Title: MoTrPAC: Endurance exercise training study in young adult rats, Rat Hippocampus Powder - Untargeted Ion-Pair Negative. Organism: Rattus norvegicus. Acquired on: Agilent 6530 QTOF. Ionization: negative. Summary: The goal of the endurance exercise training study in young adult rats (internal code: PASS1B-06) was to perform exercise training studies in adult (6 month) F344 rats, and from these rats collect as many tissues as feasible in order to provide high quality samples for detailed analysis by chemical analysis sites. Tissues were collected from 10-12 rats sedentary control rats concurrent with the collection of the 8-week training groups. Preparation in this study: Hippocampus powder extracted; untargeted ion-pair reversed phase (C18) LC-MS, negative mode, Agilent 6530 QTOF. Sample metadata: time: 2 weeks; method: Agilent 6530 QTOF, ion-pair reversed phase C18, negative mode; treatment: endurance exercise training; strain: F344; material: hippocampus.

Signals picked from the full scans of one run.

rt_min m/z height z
8.56 105.055 1.2e3 -
8.56 51.375 1.1e3 -
8.56 63.561 1.0e3 -
8.56 62.654 8.7e2 -
8.58 813.072 4.0e3 1
8.58 899.624 3.6e3 -
8.58 1096.103 3.4e3 -
8.58 61.697 3.2e3 -
8.58 1160.140 3.1e3 -
8.58 731.076 2.8e3 -
8.58 1070.649 2.7e3 -
8.58 78.961 2.3e3 -
8.58 1081.640 2.1e3 2
8.58 63.294 2.1e3 -
8.58 885.625 2.1e3 2
8.58 63.373 1.8e3 -
8.58 64.637 1.7e3 -
8.58 793.047 1.6e3 -
8.58 81.812 1.4e3 -
8.58 64.583 1.4e3 -
8.58 64.689 1.3e3 -
8.58 815.025 1.3e3 -
8.58 63.346 1.2e3 -
8.58 128.930 1.1e3 -
8.58 66.867 1.1e3 -
8.58 104.993 1.1e3 -
8.58 51.228 1.0e3 -
8.58 56.245 1.0e3 -
8.58 96.969 8.9e2 -
8.58 1099.101 8.8e2 -
8.58 76.173 8.5e2 -
8.59 1081.141 3.3e3 1
8.59 888.633 3.0e3 -
8.59 1084.647 2.8e3 -
8.59 67.032 1.5e3 -
8.59 907.606 1.4e3 -
8.59 507.020 1.4e3 -
8.59 1074.653 1.3e3 -
8.59 576.076 1.1e3 -
8.61 450.041 3.7e3 -
8.61 1182.121 2.1e3 1
8.61 809.059 1.3e3 -
8.61 953.147 1.2e3 -
8.61 798.105 1.1e3 -
8.61 771.020 8.9e2 -
8.63 513.037 3.3e3 1
8.63 709.120 3.2e3 1
8.63 526.028 3.1e3 -
8.63 606.086 3.0e3 -
8.63 1163.105 2.6e3 1
8.63 1106.126 2.4e3 1
8.63 1101.120 2.2e3 1
8.63 819.086 1.8e3 -
8.63 453.016 1.6e3 -
8.63 942.111 1.6e3 -
8.63 1118.082 1.6e3 -
8.63 835.058 1.5e3 -
8.63 822.059 1.3e3 -
8.63 611.004 1.2e3 -
8.63 926.333 9.7e2 -
8.63 586.048 8.6e2 -
8.64 516.012 2.5e3 -
8.64 535.019 2.0e3 -
8.64 1185.090 2.0e3 1
8.64 915.111 1.8e3 1
8.64 608.030 1.8e3 -
8.64 937.091 1.4e3 -
8.64 1191.103 1.2e3 -
8.66 1011.310 1.9e3 1
8.66 879.037 1.7e3 -
8.66 920.032 9.8e2 -
8.66 690.036 9.0e2 -
8.66 1055.014 8.6e2 -
8.68 885.057 3.1e3 1
8.68 532.044 2.8e3 1
8.68 970.033 1.5e3 -
8.68 600.989 9.1e2 -
8.69 614.047 1.3e3 -
8.74 506.157 1.2e3 -
8.81 685.966 9.9e2 -
8.93 983.994 2.8e3 -
8.94 61.989 3.7e3 -
8.96 328.047 1.2e3 -
8.98 984.162 2.4e3 -
8.98 756.052 1.2e3 -
8.98 1018.138 1.2e3 -
8.98 775.067 9.2e2 -
8.99 677.091 2.3e3 1
8.99 506.159 2.3e3 -
8.99 671.078 2.0e3 -
8.99 740.086 1.7e3 1
8.99 753.081 1.5e3 -
8.99 306.077 1.4e3 -
8.99 871.178 1.2e3 -
8.99 762.073 1.1e3 -
8.99 950.693 8.8e2 2
9.01 844.360 2.5e3 1
9.01 653.173 1.3e3 1
9.01 1101.745 1.2e3 2
9.01 928.213 1.1e3 -
